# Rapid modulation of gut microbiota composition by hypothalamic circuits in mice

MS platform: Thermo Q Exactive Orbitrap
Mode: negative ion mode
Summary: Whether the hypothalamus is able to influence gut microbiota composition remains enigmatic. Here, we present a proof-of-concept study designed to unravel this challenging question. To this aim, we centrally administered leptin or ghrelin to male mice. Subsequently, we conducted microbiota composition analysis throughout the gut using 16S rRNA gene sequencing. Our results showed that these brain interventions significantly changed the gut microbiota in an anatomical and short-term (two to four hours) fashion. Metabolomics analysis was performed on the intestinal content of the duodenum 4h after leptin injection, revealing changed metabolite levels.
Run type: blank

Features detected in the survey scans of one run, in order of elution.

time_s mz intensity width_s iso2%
911 133.0155 7.3e4 116 -
911 68.0142 6.6e4 152 -
911 176.9017 3.9e4 29 -
911 120.0215 3.7e4 22 -
911 780.4039 3.2e4 13 -
914 186.9301 1.4e5 51 -
914 254.9168 9.7e4 39 -
914 91.0164 8.3e4 36 -
914 216.9100 5.4e4 32 -
914 260.8727 4.4e4 26 -
918 154.9199 8.2e4 97 -
918 187.9425 5.6e4 55 -
918 271.9066 4.7e4 193 -
918 107.9951 4.2e4 87 -
918 196.9211 3.2e4 35 -
921 182.9779 1.1e5 39 -
921 196.8855 5.1e4 58 -
921 112.0417 4.9e4 81 -
921 112.9549 3.7e4 39 -
921 114.0208 3.3e4 48 -
921 226.9177 2.3e4 19 -
924 164.9581 1.1e5 294 -
924 88.9886 1.1e5 384 -
924 91.0141 1.0e5 29 -
924 98.9570 4.2e4 39 -
924 290.9421 3.8e4 26 -
924 129.9376 3.7e4 35 -
927 127.0162 1.5e5 442 -
927 84.0097 5.3e4 116 -
927 215.8809 4.7e4 36 -
927 195.9065 3.0e4 64 -
927 408.8576 2.7e4 16 -
927 265.1476 2.2e4 23 -
930 203.9373 9.0e4 268 -
930 188.8956 4.8e4 42 -
930 332.8599 4.3e4 26 -
930 226.9097 3.7e4 42 -
934 262.8535 4.3e4 162 -
934 160.8981 3.2e4 81 -
934 200.9535 3.2e4 32 -
934 209.9198 2.9e4 78 -
934 164.0478 2.9e4 55 -
937 61.9864 8.5e4 100 -
937 115.0050 5.6e4 210 -
937 224.9206 3.8e4 84 -
937 127.0414 2.7e4 51 -
937 295.9204 2.2e4 32 -
940 106.0422 5.6e4 61 -
940 118.0061 4.4e4 36 -
940 172.8312 2.7e4 52 -
940 179.9816 2.5e4 42 -
943 130.9585 1.1e5 203 -
943 264.8722 5.5e4 71 -
943 145.9963 3.9e4 74 -
943 191.9294 3.9e4 26 -
943 100.9344 3.7e4 35 -
943 91.0252 3.7e4 23 -
943 316.8748 3.5e4 16 -
943 228.9034 3.5e4 84 -
943 203.9203 3.3e4 74 -
943 136.0163 2.6e4 35 -
943 257.9188 2.6e4 32 -
947 92.9287 5.4e4 213 -
947 113.0193 4.0e4 197 -
947 120.0580 3.2e4 74 -
950 112.9829 1.4e5 94 -
950 228.9826 1.4e5 16 -
950 96.9704 1.2e5 519 -
950 71.0139 3.0e4 168 -
956 123.0214 3.1e4 29 -
956 163.8407 2.7e4 58 -
959 90.9862 5.8e4 48 -
959 91.0226 5.5e4 100 -
959 146.9742 5.2e4 55 -
959 94.0121 5.0e4 351 -
959 237.9575 4.3e4 39 -
959 180.8411 3.8e4 55 -
959 127.9405 3.6e4 77 -
959 292.8964 2.9e4 26 -
959 157.9324 2.3e4 22 -
963 112.9911 1.5e5 87 -
963 282.9406 3.6e4 58 -
963 166.8341 3.1e4 39 -
963 191.9327 3.0e4 32 -
966 229.0097 9.0e4 248 -
966 168.8373 4.7e4 84 -
966 95.0260 4.6e4 61 -
966 139.0049 3.8e4 52 -
966 147.9714 3.6e4 52 -
966 308.9325 3.2e4 64 -
966 200.9535 2.8e4 35 -
966 300.9117 2.4e4 32 -
969 172.9423 5.1e4 284 -
969 127.0526 4.5e4 103 -
969 128.8793 3.8e4 100 -
969 173.9585 3.4e4 48 -
969 226.9099 3.4e4 26 -
969 228.9027 3.1e4 22 -
969 316.9098 2.5e4 42 -
972 228.9826 1.7e5 87 -
972 288.9084 5.0e4 84 -
975 90.9854 4.5e4 32 -
975 271.0046 3.4e4 93 -
979 91.9908 6.8e4 52 -
979 219.9636 4.6e4 93 -
979 194.0831 2.9e4 52 -
979 61.9753 2.6e4 39 -
979 159.9665 2.4e4 29 -
985 140.9818 1.1e5 77 -
985 146.9728 6.7e4 68 -
985 101.9819 5.4e4 61 -
985 188.9502 4.7e4 97 -
985 146.9840 4.6e4 71 -
985 265.1478 3.7e4 29 -
985 240.9455 3.6e4 90 -
985 118.0061 3.4e4 35 -
988 246.9878 1.3e5 271 -
988 366.9848 1.3e5 197 -
988 317.9224 5.6e4 255 -
988 288.8971 5.0e4 116 -
988 127.9405 4.4e4 168 -
988 222.9843 4.4e4 19 -
988 237.9573 3.6e4 36 -
988 169.0630 2.8e4 32 -
992 248.9219 9.7e4 142 -
992 182.9222 7.6e4 39 -
992 90.0284 6.7e4 90 -
992 226.9793 4.3e4 74 -
992 112.9550 3.9e4 145 -
992 145.9429 3.6e4 23 -
992 125.0258 2.9e4 39 -
995 199.8875 4.8e4 87 -
995 264.8723 3.8e4 39 -
998 242.9438 4.1e4 19 -
1001 362.9733 9.4e4 180 -
1001 229.0131 5.9e4 26 -
1001 247.9888 4.4e4 161 -
1001 118.9938 3.9e4 58 -
1004 229.0063 2.1e5 332 -
1004 228.9851 1.7e5 19 -
1004 310.9317 9.4e4 103 -
1004 243.0096 5.5e4 177 -
1004 276.9607 5.1e4 252 -
1004 666.1630 4.9e4 336 -
1004 126.0321 2.8e4 32 -
1008 183.0559 6.5e4 103 -
1008 136.0527 5.3e4 129 -
1008 214.9542 3.7e4 32 -
1008 229.0873 3.4e4 110 -
1008 145.9964 3.2e4 16 -
1008 62.0013 2.8e4 48 -
1011 90.9970 9.8e4 36 -
1011 72.9933 9.0e4 142 -
1011 164.0478 2.9e4 23 -
1011 246.9818 2.9e4 26 -
1014 184.9934 2.0e5 271 -
1014 91.0301 5.2e4 16 -
1014 232.9351 4.9e4 29 -
1014 111.0214 3.8e4 29 -
1014 162.8951 3.7e4 74 -
1014 128.0366 3.4e4 97 -
1014 249.9248 2.6e4 35 -
1014 195.9067 2.4e4 45 -
1017 112.9912 1.5e5 48 -
1017 240.9025 4.7e4 84 -
1017 232.9445 3.2e4 42 -
1021 112.0417 4.2e4 64 -
1021 316.8746 3.7e4 42 -
1021 183.0083 3.5e4 29 -
1024 215.8810 5.7e4 55 -
1024 312.9290 4.9e4 174 -
1024 264.9076 2.6e4 26 -
1027 210.9839 2.0e5 300 -
1027 276.9705 5.2e4 142 -
1027 237.9577 4.0e4 45 -
1027 292.9867 3.4e4 26 -
1027 148.9199 3.2e4 22 -
1027 121.0055 2.9e4 45 -
1030 168.8371 3.6e4 29 -
1030 308.9979 3.0e4 22 -
1033 127.0526 4.0e4 42 -
1033 94.9957 3.9e4 58 -
1033 178.8430 3.5e4 36 -
1033 224.9206 2.9e4 29 -
1037 273.0200 7.7e4 171 -
1037 183.0049 5.1e4 119 -
1037 191.9471 3.3e4 29 -
1040 145.9509 5.0e4 252 -
1040 222.9843 3.9e4 39 -
1043 95.0260 4.7e4 39 -
1043 232.9316 4.0e4 23 -
1043 316.9210 3.5e4 19 -
1043 146.9750 3.3e4 29 -
1043 262.8535 3.2e4 64 -
1043 189.8653 2.7e4 42 -
1046 84.0097 4.4e4 78 -
1050 229.0037 2.1e5 190 -
1056 90.9795 1.6e5 19 -
1056 183.0563 5.7e4 100 -
1056 229.0884 3.5e4 87 -
